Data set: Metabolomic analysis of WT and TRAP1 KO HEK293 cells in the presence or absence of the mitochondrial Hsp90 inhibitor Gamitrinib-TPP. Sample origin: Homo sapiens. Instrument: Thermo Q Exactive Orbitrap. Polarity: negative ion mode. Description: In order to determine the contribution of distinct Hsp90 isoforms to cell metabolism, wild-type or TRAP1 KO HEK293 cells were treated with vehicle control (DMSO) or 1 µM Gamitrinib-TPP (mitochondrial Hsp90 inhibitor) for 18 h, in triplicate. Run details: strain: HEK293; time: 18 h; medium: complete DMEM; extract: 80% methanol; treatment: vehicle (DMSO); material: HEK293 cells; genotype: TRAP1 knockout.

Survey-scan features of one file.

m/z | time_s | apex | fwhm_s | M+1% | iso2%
300.107 | 442 | 5.9e5 | 14 | 11 | -
281.099 | 444 | 6.6e5 | 12 | 10 | -
130.051 | 452 | 1.2e6 | 9 | 6 | -
156.991 | 452 | 5.5e5 | 11 | - | -
212.091 | 457 | 1.6e6 | 19 | 9 | -
166.018 | 457 | 1.1e6 | 18 | 4 | 5
114.020 | 460 | 5.8e5 | 48 | - | -
181.051 | 464 | 4.9e5 | 15 | 11 | -
89.024 | 466 | 2.1e6 | 21 | - | -
156.991 | 468 | 5.6e5 | 15 | - | -
196.029 | 469 | 3.8e5 | 14 | 6 | 4
141.017 | 472 | 1.1e7 | 208 | - | -
326.125 | 472 | 5.7e5 | 14 | 18 | -
127.001 | 473 | 6.6e5 | 52 | 4 | -
89.024 | 478 | 1.1e7 | 5 | 12 | -
203.083 | 478 | 3.0e6 | 15 | 13 | -
101.024 | 479 | 6.2e5 | 43 | - | -
160.062 | 481 | 8.4e5 | 14 | 6 | -
97.041 | 481 | 5.9e5 | 31 | - | -
92.975 | 481 | 5.3e5 | 45 | - | -
92.025 | 482 | 6.1e5 | 25 | - | -
89.024 | 483 | 6.5e7 | 6 | 2 | 1
148.044 | 483 | 6.6e6 | 14 | 6 | 5
292.140 | 483 | 9.9e5 | 15 | 14 | 2
243.062 | 483 | 8.7e5 | 17 | 11 | -
230.047 | 483 | 8.7e5 | 17 | 7 | 5
92.025 | 486 | 4.6e5 | 9 | - | -
127.015 | 487 | 7.8e5 | 32 | - | -
288.986 | 487 | 7.3e5 | 15 | - | -
114.020 | 488 | 5.8e5 | 26 | - | -
187.042 | 490 | 1.0e7 | 13 | 6 | 1
186.046 | 490 | 2.7e6 | 13 | 8 | 23
201.038 | 490 | 1.2e6 | 14 | 7 | -
101.024 | 490 | 6.4e5 | 10 | - | -
89.024 | 491 | 1.0e8 | 10 | 3 | 1
171.028 | 491 | 2.1e6 | 21 | 6 | 1
112.999 | 491 | 1.4e6 | 416 | - | -
141.017 | 492 | 9.4e6 | 12 | - | -
89.024 | 497 | 8.2e7 | 8 | - | -
91.029 | 497 | 4.9e5 | 7 | - | -
143.991 | 501 | 4.9e5 | 21 | - | -
172.958 | 503 | 1.3e6 | 21 | - | -
141.017 | 504 | 1.1e7 | 35 | - | -
146.966 | 504 | 1.5e6 | 17 | - | -
223.020 | 504 | 5.0e5 | 31 | - | -
156.991 | 505 | 5.5e5 | 27 | - | -
117.075 | 509 | 5.8e5 | 5 | - | -
198.075 | 511 | 6.3e5 | 13 | 8 | -
112.986 | 513 | 6.2e5 | 32 | - | -
143.108 | 514 | 6.7e5 | 97 | - | -
101.024 | 514 | 6.5e5 | 22 | - | -
92.975 | 514 | 5.2e5 | 35 | - | -
151.026 | 516 | 1.3e6 | 20 | 6 | -
116.072 | 517 | 1.7e7 | 15 | 6 | -
213.013 | 517 | 8.6e5 | 23 | 5 | -
151.061 | 517 | 4.7e5 | 19 | 7 | -
114.056 | 521 | 6.2e6 | 16 | 6 | -
128.035 | 523 | 1.0e8 | 16 | 6 | 1
279.060 | 523 | 4.0e6 | 16 | 11 | 2
257.078 | 523 | 1.9e6 | 10 | 10 | 2
430.084 | 523 | 6.9e5 | 10 | 21 | -
114.020 | 523 | 6.0e5 | 21 | - | -
97.041 | 523 | 5.1e5 | 5 | - | -
361.063 | 524 | 4.4e5 | 16 | 14 | -
155.010 | 526 | 5.2e5 | 14 | 8 | -
75.009 | 526 | 5.1e5 | 6 | 5 | -
111.020 | 526 | 4.7e5 | 102 | - | -
128.031 | 527 | 6.7e5 | 16 | - | -
210.038 | 531 | 2.0e6 | 27 | - | -
292.042 | 531 | 3.9e5 | 25 | - | -
302.001 | 532 | 6.7e5 | 13 | - | -
150.017 | 532 | 4.0e5 | 24 | - | -
308.099 | 536 | 9.2e5 | 10 | 12 | 26
92.975 | 544 | 5.1e5 | 65 | - | -
242.052 | 547 | 7.5e5 | 20 | 7 | -
146.046 | 549 | 1.7e7 | 15 | 6 | 1
215.033 | 549 | 3.7e6 | 24 | 6 | 31
116.035 | 549 | 7.3e5 | 21 | 5 | -
201.026 | 549 | 5.4e5 | 202 | - | -
220.119 | 549 | 5.3e5 | 14 | 11 | -
228.049 | 549 | 3.8e5 | 19 | - | -
179.056 | 550 | 2.3e6 | 21 | - | -
326.109 | 550 | 1.5e6 | 12 | 13 | 3
217.003 | 550 | 1.1e6 | 211 | 8 | -
161.046 | 550 | 4.0e5 | 21 | 8 | 19
143.035 | 550 | 3.6e5 | 24 | 8 | -
113.025 | 551 | 5.4e5 | 27 | - | -
360.130 | 551 | 4.9e5 | 15 | 18 | -
157.037 | 552 | 6.7e5 | 7 | - | -
180.067 | 554 | 9.9e6 | 16 | - | -
262.070 | 554 | 1.0e6 | 19 | 13 | -
344.073 | 555 | 3.6e5 | 19 | 15 | -
114.020 | 556 | 5.9e5 | 57 | - | -
157.037 | 561 | 1.3e6 | 14 | 4 | -
130.087 | 568 | 1.2e6 | 111 | - | -
127.001 | 568 | 8.3e5 | 72 | - | -
146.966 | 568 | 5.2e5 | 5 | - | -
232.925 | 568 | 4.4e5 | 20 | - | -
181.072 | 572 | 7.3e6 | 17 | 7 | 1
217.048 | 573 | 1.9e6 | 17 | 6 | 34
